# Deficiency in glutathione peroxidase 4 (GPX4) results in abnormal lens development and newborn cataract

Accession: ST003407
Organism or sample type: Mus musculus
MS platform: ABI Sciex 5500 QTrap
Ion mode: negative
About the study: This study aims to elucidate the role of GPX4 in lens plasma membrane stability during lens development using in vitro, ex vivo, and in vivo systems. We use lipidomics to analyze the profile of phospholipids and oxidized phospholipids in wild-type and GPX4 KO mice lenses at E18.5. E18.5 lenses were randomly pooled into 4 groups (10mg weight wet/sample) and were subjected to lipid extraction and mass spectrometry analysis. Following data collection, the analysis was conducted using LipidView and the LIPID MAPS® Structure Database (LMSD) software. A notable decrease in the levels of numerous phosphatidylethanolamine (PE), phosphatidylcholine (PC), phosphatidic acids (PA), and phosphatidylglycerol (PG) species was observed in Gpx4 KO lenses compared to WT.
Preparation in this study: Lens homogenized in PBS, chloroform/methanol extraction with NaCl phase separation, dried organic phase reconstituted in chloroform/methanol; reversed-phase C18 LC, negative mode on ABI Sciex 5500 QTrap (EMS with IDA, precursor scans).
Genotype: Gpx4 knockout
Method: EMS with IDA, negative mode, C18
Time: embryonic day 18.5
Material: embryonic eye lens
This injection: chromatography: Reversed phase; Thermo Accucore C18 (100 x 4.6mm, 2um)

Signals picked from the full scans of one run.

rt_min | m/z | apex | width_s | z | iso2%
1.84 | 299.1 | 1.0e7 | 5 | - | -
2.21 | 473.3 | 1.9e8 | 4 | 1 | -
2.21 | 281.3 | 1.0e7 | 4 | - | -
2.30 | 204.0 | 1.1e7 | 4 | - | -
2.32 | 201.9 | 9.5e6 | 8 | - | -
3.89 | 249.1 | 4.0e6 | 7 | - | -
4.77 | 473.3 | 4.4e7 | 3 | 1 | -
4.82 | 255.2 | 1.6e7 | 3 | - | -
4.87 | 283.2 | 1.6e7 | 5 | - | -
4.96 | 214.3 | 5.0e6 | 7 | - | -
5.06 | 281.4 | 1.2e7 | 11 | - | -
5.19 | 299.3 | 1.1e8 | 6 | - | -
5.22 | 300.3 | 4.2e7 | 3 | - | -
6.59 | 255.4 | 5.6e7 | 6 | - | -
6.61 | 667.4 | 4.6e7 | 3 | 1 | -
6.63 | 312.4 | 1.6e7 | 8 | - | -
6.70 | 313.5 | 7.0e6 | 5 | - | -
7.07 | 303.3 | 3.8e7 | 7 | - | -
7.15 | 304.3 | 7.0e6 | 5 | - | -
7.24 | 303.3 | 2.8e7 | 10 | - | -
7.29 | 303.3 | 2.8e7 | 10 | - | -
7.86 | 255.4 | 1.3e7 | 10 | - | -
8.11 | 255.2 | 6.0e6 | 7 | - | -
8.15 | 723.6 | 2.0e7 | 3 | 1 | -
8.18 | 215.1 | 3.0e6 | 7 | - | -
8.33 | 913.5 | 5.0e6 | 5 | - | -
8.44 | 205.2 | 8.0e6 | 7 | - | -
8.51 | 916.6 | 7.5e6 | 5 | - | -
8.55 | 284.4 | 1.5e7 | 4 | - | -
8.63 | 233.1 | 1.0e7 | 4 | - | -
8.83 | 428.3 | 8.0e6 | 7 | - | -
8.86 | 359.2 | 4.5e7 | 5 | - | -
8.89 | 360.2 | 2.3e7 | 7 | - | -
8.90 | 361.3 | 1.4e7 | 7 | - | -
8.91 | 427.2 | 1.9e7 | 7 | - | -
9.31 | 283.3 | 2.0e7 | 5 | - | -
9.33 | 273.2 | 5.0e6 | 5 | - | -
9.38 | 283.4 | 1.8e7 | 3 | - | -
9.45 | 312.3 | 3.2e7 | 3 | - | -
9.59 | 255.2 | 1.4e7 | 8 | - | -
